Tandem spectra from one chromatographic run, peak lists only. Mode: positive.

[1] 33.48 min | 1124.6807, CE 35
994.5260 = 4
995.7144 = 6
1065.6279 = 62
1066.6194 = 100
1105.6567 = 14
1106.6443 = 25

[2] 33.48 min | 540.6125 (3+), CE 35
196.0950 = 5
293.1609 = 25
301.2744 = 6
327.1358 = 18
360.5260 = 23
378.1227 = 8
378.9918 = 11
383.7591 = 11
407.2297 = 12
412.3565 = 35
413.4380 = 12
421.0054 = 25
423.3094 = 11
467.4227 = 14
476.9321 = 14
481.0445 = 8
485.1929 = 15
497.6584 = 62
510.4441 = 36
512.1853 = 8
522.3967 = 47
523.1982 = 30
609.4979 = 31
736.4064 = 100
874.5018 = 21

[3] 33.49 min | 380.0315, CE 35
311.9568 = 100

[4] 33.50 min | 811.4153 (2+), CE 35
665.7890 = 9
666.5524 = 9
680.0974 = 57
680.9733 = 7
722.5794 = 14
727.6348 = 4
736.6038 = 100
737.4436 = 25
787.8233 = 9
788.5675 = 16
793.1822 = 8
793.9949 = 6
801.7028 = 6
994.4733 = 5
1065.5115 = 6
1066.6490 = 6
1164.5304 = 16
1165.5579 = 14
1166.5374 = 5
1221.5459 = 6
1222.5745 = 7

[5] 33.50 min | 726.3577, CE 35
275.2800 = 5
295.1861 = 8
415.2166 = 5
417.4649 = 5
424.4962 = 6
471.2967 = 7
501.1628 = 8
559.5100 = 5
569.4366 = 5
595.7396 = 6
596.4387 = 10
608.6849 = 12
609.4161 = 34
612.9683 = 18
613.6027 = 98
614.2265 = 5
627.3420 = 100
628.3948 = 29
643.5271 = 11
662.1489 = 9
663.2888 = 8
685.6262 = 15
694.6105 = 6
698.3583 = 5
699.4428 = 5
707.1712 = 17
707.8408 = 22
708.4630 = 58

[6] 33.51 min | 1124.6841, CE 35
994.6206 = 6
995.6718 = 5
1037.6367 = 4
1065.6935 = 88
1066.6592 = 100
1105.6943 = 19
1106.6740 = 23

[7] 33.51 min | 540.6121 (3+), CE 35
241.4661 = 55
245.0848 = 70
285.1587 = 18
292.0185 = 15
315.3619 = 52
327.1768 = 8
408.2476 = 53
420.5089 = 100
438.5680 = 16
440.0906 = 17
441.8915 = 14
442.5628 = 22
452.1652 = 7
455.2460 = 9
462.4029 = 13
466.3254 = 32
471.6454 = 25
483.2307 = 44
493.3375 = 7
496.8438 = 49
509.4620 = 21
523.3182 = 45
626.3782 = 51
671.6378 = 35
837.2771 = 22
887.3577 = 32

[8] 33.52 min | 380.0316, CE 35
311.9200 = 100

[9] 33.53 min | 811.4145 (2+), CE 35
666.1928 = 16
680.1180 = 48
681.0693 = 13
722.2985 = 6
723.0294 = 10
728.1405 = 6
736.6326 = 100
737.4785 = 23
787.7644 = 9
788.6486 = 17
793.2678 = 6
793.9977 = 4
1065.4446 = 8
1066.5676 = 6
1164.5326 = 14
1165.5803 = 13
1221.6926 = 6
1222.7101 = 6

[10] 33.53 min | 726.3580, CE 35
259.9800 = 7
287.3472 = 8
361.2155 = 8
409.4441 = 7
453.0732 = 12
461.5200 = 11
465.3522 = 15
506.6859 = 9
528.0396 = 7
536.1143 = 7
546.0151 = 9
555.4291 = 7
577.9770 = 21
596.5312 = 12
605.2786 = 8
608.1776 = 43
609.3905 = 41
613.4538 = 100
614.5221 = 33
627.3264 = 87
628.4307 = 27
640.6642 = 6
671.6550 = 18
680.2507 = 11
702.9193 = 18
703.6003 = 6
707.4715 = 24
708.3154 = 15

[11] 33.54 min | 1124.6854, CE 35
994.6421 = 8
995.7090 = 8
1038.7230 = 4
1065.6587 = 92
1066.6550 = 100
1105.7019 = 21
1106.6682 = 27

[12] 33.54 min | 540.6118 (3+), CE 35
165.1498 = 20
230.1910 = 16
282.9630 = 28
284.3102 = 18
294.3925 = 18
309.2361 = 41
314.2372 = 13
317.1815 = 36
325.2792 = 46
327.1883 = 20
371.3656 = 60
403.3986 = 14
414.2308 = 29
438.2197 = 25
442.4156 = 73
463.6051 = 13
473.5518 = 17
474.3945 = 21
491.3108 = 61
504.3334 = 51
505.9417 = 39
517.3558 = 46
522.3196 = 64
523.9173 = 78
679.7697 = 100
736.3922 = 33
855.7693 = 22

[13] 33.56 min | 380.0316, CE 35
311.9669 = 100

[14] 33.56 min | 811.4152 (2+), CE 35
666.0634 = 14
680.1268 = 53
681.0391 = 7
722.6855 = 14
728.0012 = 5
736.6696 = 100
737.5260 = 16
787.8386 = 6
788.5394 = 15
793.6162 = 6
801.7061 = 5
1065.4944 = 6
1066.5297 = 5
1164.5117 = 15
1165.5396 = 11
1166.6676 = 5
1221.6069 = 6
1222.5842 = 5

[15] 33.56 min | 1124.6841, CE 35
994.6265 = 8
995.7085 = 6
1038.6860 = 4
1065.6815 = 99
1066.6343 = 100
1096.6382 = 4
1105.6852 = 22
1106.6725 = 23

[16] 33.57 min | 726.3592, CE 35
238.0283 = 5
293.2146 = 5
295.0516 = 16
295.9759 = 7
334.1392 = 10
371.3694 = 9
463.2286 = 12
465.2098 = 15
495.8266 = 5
527.1918 = 6
558.3864 = 7
563.6542 = 8
574.9478 = 13
588.8857 = 9
595.4405 = 11
596.4442 = 24
608.4216 = 17
609.3860 = 38
613.5626 = 76
614.5298 = 14
626.4302 = 11
627.4886 = 100
628.4687 = 33
661.0339 = 12
678.8688 = 5
694.4990 = 7
707.8058 = 22
708.5598 = 22

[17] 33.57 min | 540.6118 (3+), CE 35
223.1662 = 10
232.1029 = 13
238.7328 = 14
250.0773 = 15
265.9718 = 10
276.4241 = 19
298.1678 = 5
346.0286 = 7
357.4830 = 24
375.1696 = 14
421.3522 = 5
439.4067 = 23
441.4854 = 34
458.1638 = 20
460.3702 = 16
464.4510 = 67
466.4007 = 19
467.7145 = 49
472.0110 = 100
481.4501 = 7
505.1627 = 44
511.0485 = 14
523.3819 = 83
994.6414 = 13

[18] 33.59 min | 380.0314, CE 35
311.9565 = 100

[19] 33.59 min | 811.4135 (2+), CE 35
308.2425 = 4
666.1209 = 17
679.8014 = 38
680.5211 = 49
722.6524 = 19
736.3226 = 70
736.9992 = 100
737.9517 = 6
788.1512 = 30
792.7361 = 5
793.5219 = 14
801.6673 = 7
994.4031 = 5
995.4836 = 5
1065.5276 = 12
1066.5264 = 7
1164.5437 = 21
1165.5577 = 18
1166.6388 = 4
1221.4978 = 7
1222.5613 = 6

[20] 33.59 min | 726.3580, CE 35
295.2261 = 6
301.8318 = 7
315.2809 = 8
413.7708 = 9
422.8630 = 6
464.2261 = 14
465.5189 = 21
490.4631 = 9
496.3942 = 11
516.1869 = 7
528.2999 = 7
547.5520 = 7
564.3589 = 6
596.7267 = 7
608.2696 = 46
609.3309 = 42
610.1121 = 27
611.2584 = 6
613.3801 = 100
625.9473 = 9
627.4100 = 80
628.4008 = 10
662.4626 = 9
685.0536 = 7
697.7766 = 6
707.3198 = 48
708.0589 = 45
708.6620 = 20

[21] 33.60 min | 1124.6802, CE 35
994.6146 = 5
995.6552 = 6
1038.6079 = 5
1065.6274 = 65
1066.6550 = 100
1096.7108 = 4
1105.6343 = 16
1106.6422 = 28

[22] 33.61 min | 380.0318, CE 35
311.8877 = 100

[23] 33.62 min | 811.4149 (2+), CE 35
666.0711 = 13
680.0949 = 50
681.0021 = 10
722.6923 = 13
728.1127 = 5
736.6280 = 100
737.5411 = 15
788.1519 = 16
788.9458 = 5
793.4099 = 5
1065.4971 = 7
1066.5273 = 4
1164.5503 = 12
1165.6008 = 13
1221.6195 = 5
1222.6934 = 5

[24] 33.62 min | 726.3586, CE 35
347.0649 = 15
385.1821 = 7
413.4674 = 13
444.3738 = 12
460.2560 = 10
462.9880 = 8
469.0846 = 10
478.2781 = 9
501.4197 = 14
540.2612 = 11
564.4176 = 10
572.7387 = 11
574.6089 = 14
578.0313 = 9
596.2901 = 39
608.5900 = 9
609.4296 = 23
612.2499 = 18
613.3412 = 100
617.9135 = 9
627.4177 = 60
628.3287 = 35
667.6323 = 7
681.5004 = 18
703.0811 = 19
708.1363 = 36
710.7892 = 7
718.3614 = 16

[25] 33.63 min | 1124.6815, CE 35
994.5649 = 7
995.6570 = 8
1065.6895 = 100
1066.6453 = 98
1105.6971 = 22
1106.6528 = 27

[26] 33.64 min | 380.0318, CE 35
311.9116 = 100

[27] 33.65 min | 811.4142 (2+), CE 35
666.1957 = 10
667.0717 = 4
680.1335 = 46
680.9225 = 8
722.6318 = 10
736.6486 = 100
737.4677 = 21
788.2245 = 13
793.1186 = 6
793.9770 = 5
801.8393 = 6
1065.4821 = 5
1066.5710 = 5
1164.5914 = 13
1165.5785 = 11
1166.6057 = 4
1222.5533 = 5

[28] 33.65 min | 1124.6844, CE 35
994.6123 = 7
995.6335 = 7
1065.7051 = 82
1066.6497 = 100
1105.6931 = 19
1106.6488 = 27

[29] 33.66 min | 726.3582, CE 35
251.2238 = 5
252.2009 = 6
279.3470 = 6
284.1386 = 5
313.3035 = 5
333.3451 = 11
423.3937 = 8
461.8667 = 11
464.9242 = 5
473.0489 = 15
501.2327 = 7
527.4329 = 7
564.2443 = 7
568.3333 = 9
607.2488 = 5
608.3473 = 38
609.4221 = 24
613.4011 = 100
614.5389 = 11
627.4244 = 77
628.3950 = 30
636.0585 = 13
654.4420 = 6
685.6607 = 6
696.2354 = 9
704.2606 = 5
707.2083 = 33
708.1731 = 35

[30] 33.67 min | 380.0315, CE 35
311.9171 = 100

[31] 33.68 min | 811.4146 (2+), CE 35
666.1100 = 12
667.0178 = 5
679.8060 = 22
680.5062 = 28
722.3526 = 6
722.9737 = 7
727.7265 = 4
736.6011 = 100
737.4847 = 14
788.1336 = 19
788.8952 = 5
793.2105 = 7
801.6832 = 5
1065.5806 = 7
1066.5050 = 4
1164.5640 = 15
1165.6202 = 11
1221.5548 = 6

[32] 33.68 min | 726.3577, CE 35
231.1074 = 6
332.9801 = 7
334.3276 = 4
399.0836 = 10
417.2574 = 7
444.4596 = 9
447.7017 = 5
470.3564 = 5
515.2925 = 7
546.2210 = 11
552.3038 = 12
553.4243 = 5
554.0248 = 6
563.3396 = 6
596.5352 = 26
608.5500 = 34
609.4113 = 55
613.2279 = 100
614.5038 = 18
627.3806 = 86
628.4578 = 19
631.7454 = 11
646.4149 = 5
658.0112 = 8
698.7109 = 6
702.6102 = 7
707.3858 = 27
708.3168 = 20

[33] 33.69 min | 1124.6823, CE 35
994.5925 = 5
995.6404 = 7
1065.6774 = 72
1066.6641 = 100
1105.7622 = 17
1106.6968 = 23

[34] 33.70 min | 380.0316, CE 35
311.9466 = 100

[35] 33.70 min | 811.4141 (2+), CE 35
308.2573 = 5
666.0589 = 22
667.0224 = 5
680.0863 = 89
681.1066 = 13
722.7144 = 21
723.5583 = 5
727.7654 = 7
736.3211 = 92
736.9792 = 100
737.9954 = 4
788.1310 = 26
788.9597 = 9
792.7883 = 6
793.5467 = 13
801.6495 = 9
994.4207 = 7
1065.4984 = 13
1066.5234 = 5
1164.4773 = 27
1165.5199 = 18
1166.6283 = 4
1221.6208 = 9
1222.6072 = 9

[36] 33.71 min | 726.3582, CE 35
331.1753 = 7
395.1609 = 11
406.0427 = 6
467.2605 = 5
473.2294 = 5
486.0892 = 8
501.1170 = 21
549.8813 = 5
554.7073 = 11
557.4972 = 8
569.1736 = 5
575.0250 = 9
595.2327 = 5
596.4990 = 14
599.5223 = 5
607.8012 = 38
608.4715 = 55
609.3392 = 16
612.7849 = 28
613.4112 = 100
627.3951 = 53
628.5659 = 14
689.6614 = 8
693.5701 = 8
705.9238 = 19
707.0837 = 23
708.3901 = 29
713.0253 = 6

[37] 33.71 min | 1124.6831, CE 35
994.5811 = 7
995.5742 = 7
1065.6882 = 99
1066.6421 = 100
1095.6356 = 4
1105.6947 = 23
1106.6633 = 24

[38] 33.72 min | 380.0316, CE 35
311.9200 = 100

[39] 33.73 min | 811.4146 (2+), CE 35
666.1854 = 16
679.7628 = 19
680.5079 = 47
722.7227 = 15
728.3871 = 4
736.3668 = 41
737.0718 = 100
788.2875 = 21
789.0546 = 8
793.2333 = 8
801.8943 = 4
1065.5342 = 9
1066.5273 = 7
1164.4940 = 17
1165.5875 = 14
1166.6051 = 4
1221.5978 = 5
1222.6633 = 7

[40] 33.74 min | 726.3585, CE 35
231.2400 = 5
315.1238 = 5
331.6752 = 6
351.1140 = 4
413.9828 = 16
417.1677 = 4
427.2222 = 8
430.4576 = 9
444.2777 = 5
487.2562 = 8
501.1521 = 11
528.2268 = 6
534.7233 = 7
578.9711 = 11
585.7073 = 5
609.1721 = 38
609.7798 = 7
613.2270 = 100
618.2336 = 7
627.3665 = 30
628.3036 = 29
639.7047 = 6
645.3406 = 9
649.5435 = 4
651.8007 = 6
685.5164 = 8
693.3578 = 4
707.4859 = 36

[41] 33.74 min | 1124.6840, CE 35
994.5947 = 8
995.6714 = 6
1065.6876 = 100
1066.6716 = 90
1105.6863 = 23
1106.6836 = 24

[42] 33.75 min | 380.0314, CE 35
311.9801 = 100

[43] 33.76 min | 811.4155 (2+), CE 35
666.0904 = 15
679.7913 = 20
680.4410 = 47
722.7343 = 14
736.6718 = 100
737.3821 = 21
788.2167 = 15
789.0223 = 8
793.4938 = 10
801.7792 = 4
1065.4382 = 7
1066.5615 = 5
1164.5361 = 12
1165.5769 = 14
1166.5653 = 4
1221.6188 = 6
1222.6328 = 6

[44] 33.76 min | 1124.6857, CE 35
994.5491 = 7
995.5835 = 6
1065.6497 = 100
1066.6509 = 83
1105.6616 = 22
1106.5991 = 23

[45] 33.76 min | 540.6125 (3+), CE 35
199.0726 = 22
242.0685 = 32
255.0605 = 28
262.1071 = 32
263.4415 = 50
308.2410 = 12
310.3869 = 18
311.0713 = 13
313.1231 = 30
327.2637 = 32
340.2659 = 53
353.3098 = 12
378.3412 = 39
381.8978 = 81
407.1978 = 10
428.3045 = 37
440.1586 = 63
441.1124 = 8
441.9214 = 27
444.7430 = 34
465.3604 = 18
467.1641 = 77
482.2862 = 52
496.4481 = 21
522.1636 = 100
523.0892 = 67
568.6719 = 36
808.5347 = 56

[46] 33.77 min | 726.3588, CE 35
291.1953 = 6
371.2534 = 6
461.1967 = 4
478.4256 = 9
501.2471 = 8
511.1939 = 5
525.8893 = 5
553.6373 = 9
596.3765 = 16
607.6860 = 11
608.4042 = 29
609.3341 = 27
613.3333 = 100
614.7521 = 9
621.6332 = 5
627.2239 = 39
628.4814 = 19
653.3551 = 9
667.1774 = 5
691.0002 = 5
707.2527 = 10
708.5242 = 12

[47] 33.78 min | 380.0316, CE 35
311.9535 = 100

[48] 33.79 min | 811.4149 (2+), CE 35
666.0899 = 11
679.8196 = 27
680.4923 = 30
722.6931 = 12
728.1859 = 5
736.5439 = 100
737.4828 = 17
788.1727 = 20
788.9764 = 6
793.6031 = 9
994.5159 = 5
1065.5471 = 7
1164.5525 = 15
1165.6021 = 11
1166.6096 = 4
1221.5311 = 6
1222.5829 = 5

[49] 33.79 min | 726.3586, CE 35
261.0543 = 5
315.2660 = 5
332.2223 = 6
345.0510 = 5
371.3200 = 8
372.3011 = 7
460.3951 = 10
501.4171 = 19
502.0789 = 15
518.1617 = 5
519.2840 = 6
595.5234 = 11
596.3139 = 8
597.3851 = 8
608.4414 = 21
609.4138 = 67
613.4150 = 100
614.3000 = 35
627.2786 = 68
628.3701 = 35
646.7179 = 8
672.4720 = 5
685.1635 = 8
692.5753 = 9
702.8221 = 7
707.8138 = 39
708.6088 = 6
709.3728 = 7

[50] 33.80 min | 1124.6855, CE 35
994.5837 = 5
995.6326 = 7
1065.6897 = 61
1066.6770 = 100
1105.6658 = 14
1106.7061 = 28

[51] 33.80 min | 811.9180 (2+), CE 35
666.2607 = 13
667.0040 = 7
680.2840 = 50
681.0154 = 29
722.7486 = 12
723.5377 = 9
728.0692 = 7
736.7639 = 100
737.4731 = 77
788.3411 = 14
789.0609 = 16
793.2999 = 4
794.1304 = 12
802.5928 = 5
995.4763 = 5
1066.4971 = 11
1067.4269 = 5
1164.5007 = 9
1165.5507 = 21
1166.5686 = 11
1222.5764 = 8
1223.6039 = 6

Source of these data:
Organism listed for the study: Brassica oleracea var. capitata
Acquired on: LTQ-FT (Thermo Fisher Scientific)
Sample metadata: cultivar: Kanroku; organism: Brassica oleracea var. capitata; tissue: leaf
Dataset: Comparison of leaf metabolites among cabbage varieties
